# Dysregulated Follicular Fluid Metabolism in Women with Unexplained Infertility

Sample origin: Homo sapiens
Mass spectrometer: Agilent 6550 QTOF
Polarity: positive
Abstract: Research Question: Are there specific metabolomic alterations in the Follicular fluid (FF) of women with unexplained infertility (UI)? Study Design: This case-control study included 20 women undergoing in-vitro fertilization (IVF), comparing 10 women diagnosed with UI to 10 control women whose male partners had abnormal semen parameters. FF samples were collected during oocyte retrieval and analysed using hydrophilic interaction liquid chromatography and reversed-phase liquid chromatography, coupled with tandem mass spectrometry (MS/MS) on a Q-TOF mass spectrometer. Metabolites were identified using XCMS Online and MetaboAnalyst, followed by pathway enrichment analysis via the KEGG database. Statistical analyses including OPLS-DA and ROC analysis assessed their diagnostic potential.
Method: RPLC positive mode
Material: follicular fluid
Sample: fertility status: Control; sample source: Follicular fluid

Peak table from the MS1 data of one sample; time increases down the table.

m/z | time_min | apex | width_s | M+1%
184.9864 | 17.69 | 5.6e2 | 41 | -
370.8769 | 17.69 | 5.2e2 | 130 | -
298.9168 | 17.69 | 5.2e2 | 17 | -
132.0749 | 17.69 | 5.1e2 | 24 | -
114.9644 | 17.69 | 5.1e2 | 49 | -
300.9607 | 17.72 | 8.0e2 | 112 | -
215.0823 | 17.72 | 6.7e2 | 32 | -
258.9651 | 17.72 | 6.1e2 | 128 | -
280.9077 | 17.72 | 5.9e2 | 33 | -
243.1025 | 17.72 | 4.9e2 | 23 | -
138.0235 | 17.72 | 4.7e2 | 21 | -
111.0077 | 17.72 | 4.6e2 | 28 | -
140.9605 | 17.72 | 4.3e2 | 40 | -
147.9461 | 17.72 | 4.1e2 | 32 | -
189.0178 | 17.74 | 1.6e3 | 69 | -
103.9538 | 17.74 | 1.3e3 | 89 | -
204.0044 | 17.74 | 1.2e3 | 98 | -
335.0349 | 17.74 | 9.3e2 | 46 | -
143.0386 | 17.74 | 8.5e2 | 11 | -
277.9732 | 17.74 | 7.5e2 | 129 | -
103.0523 | 17.74 | 5.2e2 | 24 | -
334.9083 | 17.74 | 4.7e2 | 22 | -
259.1102 | 17.74 | 4.4e2 | 15 | -
131.9275 | 17.82 | 2.1e3 | 94 | -
155.9722 | 17.82 | 1.0e3 | 101 | -
146.9771 | 17.82 | 8.5e2 | 66 | -
145.9637 | 17.82 | 7.9e2 | 49 | -
129.9693 | 17.82 | 7.8e2 | 90 | -
202.1518 | 17.82 | 6.1e2 | 59 | -
267.0729 | 17.82 | 5.0e2 | 27 | -
111.9664 | 17.82 | 4.4e2 | 11 | -
146.0780 | 17.88 | 1.5e3 | 154 | -
111.9822 | 17.88 | 8.0e2 | 63 | -
136.0381 | 17.88 | 7.7e2 | 42 | -
160.0014 | 17.88 | 5.5e2 | 15 | -
345.0201 | 17.88 | 5.4e2 | 198 | -
170.0913 | 17.88 | 4.7e2 | 21 | -
170.9902 | 17.88 | 4.1e2 | 26 | -
172.0026 | 17.89 | 1.6e3 | 37 | -
188.1724 | 17.89 | 9.3e2 | 76 | -
164.9231 | 17.89 | 7.6e2 | 28 | -
155.0680 | 17.89 | 6.3e2 | 95 | -
102.9464 | 17.89 | 6.1e2 | 136 | -
133.0606 | 17.89 | 5.3e2 | 28 | -
378.8873 | 17.89 | 5.1e2 | 54 | -
190.0450 | 17.89 | 4.2e2 | 68 | -
169.9875 | 17.93 | 1.6e3 | 76 | -
112.9663 | 17.93 | 1.3e3 | 42 | -
179.1395 | 17.93 | 5.0e2 | 91 | -
247.1390 | 17.93 | 4.6e2 | 88 | -
183.9110 | 17.93 | 4.6e2 | 124 | -
100.0516 | 17.93 | 4.3e2 | 27 | -
114.9464 | 17.93 | 4.3e2 | 23 | -
120.0794 | 18.01 | 9.9e2 | 36 | -
215.0547 | 18.01 | 7.6e2 | 38 | -
203.0437 | 18.01 | 7.0e2 | 25 | -
174.0733 | 18.01 | 5.9e2 | 34 | -
166.0836 | 18.01 | 4.6e2 | 41 | -
167.1131 | 18.07 | 6.8e2 | 52 | -
122.0791 | 18.07 | 4.3e2 | 34 | -
259.0817 | 18.07 | 4.3e2 | 29 | -
108.0657 | 18.11 | 3.2e3 | 91 | -
171.0553 | 18.11 | 8.3e2 | 54 | -
189.0648 | 18.11 | 5.4e2 | 11 | -
126.0569 | 18.11 | 4.7e2 | 40 | -
155.0392 | 18.16 | 8.6e2 | 59 | -
153.0581 | 18.16 | 7.2e2 | 42 | -
105.9519 | 18.16 | 6.9e2 | 80 | -
128.9483 | 18.16 | 6.4e2 | 56 | -
118.0222 | 18.16 | 4.6e2 | 67 | -
206.0980 | 18.20 | 5.0e2 | 50 | -
343.9637 | 18.20 | 4.9e2 | 64 | -
284.9299 | 18.20 | 4.7e2 | 32 | -
223.0898 | 18.20 | 4.2e2 | 19 | -
385.3407 | 18.20 | 4.2e2 | 62 | -
172.0143 | 18.24 | 1.9e3 | 41 | -
265.2479 | 18.24 | 5.1e2 | 103 | -
360.6988 | 18.24 | 4.5e2 | 25 | -
428.9182 | 18.24 | 4.4e2 | 82 | -
214.0142 | 18.24 | 4.1e2 | 42 | -
285.0539 | 18.30 | 5.0e2 | 23 | -
128.0569 | 18.36 | 1.3e3 | 48 | -
141.0364 | 18.36 | 1.1e3 | 93 | -
158.0153 | 18.36 | 6.0e2 | 51 | -
106.0635 | 18.36 | 5.1e2 | 87 | -
219.0202 | 18.36 | 4.6e2 | 67 | -
214.0724 | 18.36 | 4.3e2 | 33 | -
128.0698 | 18.39 | 1.4e3 | 183 | -
134.0784 | 18.39 | 1.2e3 | 165 | -
182.0602 | 18.39 | 8.7e2 | 84 | -
131.0123 | 18.39 | 7.7e2 | 69 | -
240.0808 | 18.39 | 6.4e2 | 69 | -
211.0867 | 18.39 | 5.4e2 | 11 | -
235.1651 | 18.39 | 4.6e2 | 33 | -
126.9659 | 18.39 | 4.6e2 | 52 | -
134.0570 | 18.39 | 4.2e2 | 32 | -
259.1123 | 18.39 | 4.1e2 | 36 | -
109.0391 | 18.43 | 1.8e3 | 19 | -
370.3501 | 18.43 | 5.6e2 | 262 | -
100.5308 | 18.43 | 4.3e2 | 25 | -
192.9278 | 18.49 | 9.0e2 | 87 | -
227.0742 | 18.49 | 6.8e2 | 134 | -
262.9262 | 18.49 | 6.3e2 | 67 | -
165.0607 | 18.49 | 5.8e2 | 25 | -
244.8661 | 18.49 | 5.4e2 | 76 | -
150.0734 | 18.49 | 4.3e2 | 29 | -
300.8277 | 18.49 | 4.1e2 | 49 | -
304.8215 | 18.49 | 4.0e2 | 26 | -
123.0173 | 18.49 | 4.0e2 | 24 | -
117.9907 | 18.56 | 7.2e2 | 91 | -
254.8953 | 18.56 | 6.1e2 | 123 | -
194.8564 | 18.56 | 5.2e2 | 131 | -
133.9691 | 18.60 | 1.4e3 | 160 | -
179.9882 | 18.60 | 5.5e2 | 187 | -
255.1031 | 18.60 | 4.6e2 | 22 | -
663.4448 | 18.60 | 4.4e2 | 92 | -
142.0492 | 18.61 | 1.4e3 | 32 | -
201.0704 | 18.61 | 1.3e3 | 228 | -
253.0097 | 18.61 | 9.3e2 | 128 | -
158.0734 | 18.61 | 7.7e2 | 135 | -
195.0963 | 18.61 | 5.9e2 | 15 | -
122.0947 | 18.61 | 4.8e2 | 28 | -
111.9665 | 18.61 | 4.7e2 | 14 | -
173.0476 | 18.68 | 2.0e3 | 187 | -
144.9945 | 18.68 | 1.1e3 | 171 | -
190.0680 | 18.68 | 9.7e2 | 161 | -
173.0101 | 18.68 | 8.9e2 | 80 | -
120.0892 | 18.68 | 8.8e2 | 41 | -
259.0784 | 18.68 | 7.2e2 | 34 | -
205.0413 | 18.68 | 5.3e2 | 12 | -
301.9624 | 18.68 | 5.1e2 | 111 | -
255.2281 | 18.68 | 4.1e2 | 49 | -
100.0740 | 18.73 | 6.3e3 | 37 | -
181.0131 | 18.73 | 1.1e3 | 64 | -
100.0350 | 18.73 | 8.6e2 | 24 | -
191.1026 | 18.73 | 5.6e2 | 73 | -
103.0527 | 18.73 | 5.4e2 | 16 | -
101.0584 | 18.73 | 5.4e2 | 36 | -
102.0535 | 18.73 | 5.4e2 | 137 | -
234.0749 | 18.73 | 5.0e2 | 129 | -
150.0530 | 18.73 | 4.6e2 | 19 | -
360.8654 | 18.73 | 4.5e2 | 96 | -
100.0806 | 18.78 | 5.5e3 | 106 | -
120.0500 | 18.78 | 1.1e3 | 204 | -
199.0899 | 18.78 | 7.6e2 | 33 | -
133.0991 | 18.78 | 6.0e2 | 113 | -
189.0666 | 18.78 | 5.7e2 | 60 | -
204.8854 | 18.78 | 4.5e2 | 78 | -
253.2128 | 18.78 | 4.3e2 | 42 | -
133.9828 | 18.79 | 1.1e3 | 82 | -
302.9076 | 18.79 | 9.1e2 | 105 | -
215.0867 | 18.79 | 8.7e2 | 78 | -
130.0608 | 18.79 | 6.4e2 | 30 | -
146.9775 | 18.79 | 5.3e2 | 95 | -
150.9832 | 18.79 | 4.8e2 | 34 | -
252.1051 | 18.79 | 4.6e2 | 38 | -
231.0800 | 18.79 | 4.1e2 | 25 | -
108.0431 | 18.81 | 2.0e3 | 156 | -
111.0086 | 18.81 | 5.7e2 | 80 | -
175.0875 | 18.81 | 5.6e2 | 57 | -
179.1026 | 18.81 | 5.3e2 | 51 | -
297.2388 | 18.81 | 5.0e2 | 22 | -
197.1147 | 18.81 | 4.6e2 | 21 | -
214.0121 | 18.81 | 4.3e2 | 28 | -
180.9875 | 18.81 | 4.2e2 | 28 | -
215.0560 | 18.86 | 7.6e2 | 94 | -
237.0630 | 18.86 | 6.5e2 | 62 | -
164.9241 | 18.86 | 6.2e2 | 58 | -
240.0843 | 18.86 | 5.9e2 | 37 | -
131.9829 | 18.86 | 5.6e2 | 53 | -
304.9057 | 18.86 | 4.9e2 | 102 | -
179.0217 | 18.92 | 1.8e3 | 273 | -
157.0501 | 18.92 | 1.2e3 | 98 | -
169.0490 | 18.92 | 6.4e2 | 103 | -
195.0042 | 18.92 | 6.0e2 | 74 | -
158.0176 | 18.92 | 5.7e2 | 19 | -
317.2380 | 18.92 | 5.7e2 | 28 | -
213.0674 | 18.92 | 5.1e2 | 37 | -
275.0068 | 18.92 | 4.7e2 | 48 | -
310.9396 | 18.96 | 1.2e3 | 102 | -
235.0705 | 18.96 | 7.4e2 | 93 | -
135.9681 | 18.96 | 4.7e2 | 22 | -
131.0482 | 18.96 | 4.4e2 | 35 | -
121.0362 | 19.00 | 1.6e3 | 33 | -
146.0582 | 19.00 | 1.3e3 | 82 | -
137.0360 | 19.00 | 1.2e3 | 21 | -
252.8984 | 19.00 | 9.6e2 | 96 | -
245.0962 | 19.00 | 8.6e2 | 190 | -
302.8245 | 19.00 | 6.3e2 | 59 | -
246.0737 | 19.00 | 5.8e2 | 186 | -
160.0014 | 19.00 | 5.4e2 | 71 | -
267.0750 | 19.00 | 5.1e2 | 69 | -
148.0011 | 19.00 | 4.6e2 | 93 | -
115.9565 | 19.00 | 4.4e2 | 62 | -
197.0729 | 19.05 | 5.8e2 | 58 | -
229.0630 | 19.05 | 5.1e2 | 30 | -
119.5488 | 19.05 | 5.0e2 | 84 | -
141.0368 | 19.12 | 8.6e2 | 33 | -
158.0137 | 19.12 | 6.5e2 | 18 | -
165.0165 | 19.12 | 5.2e2 | 111 | -
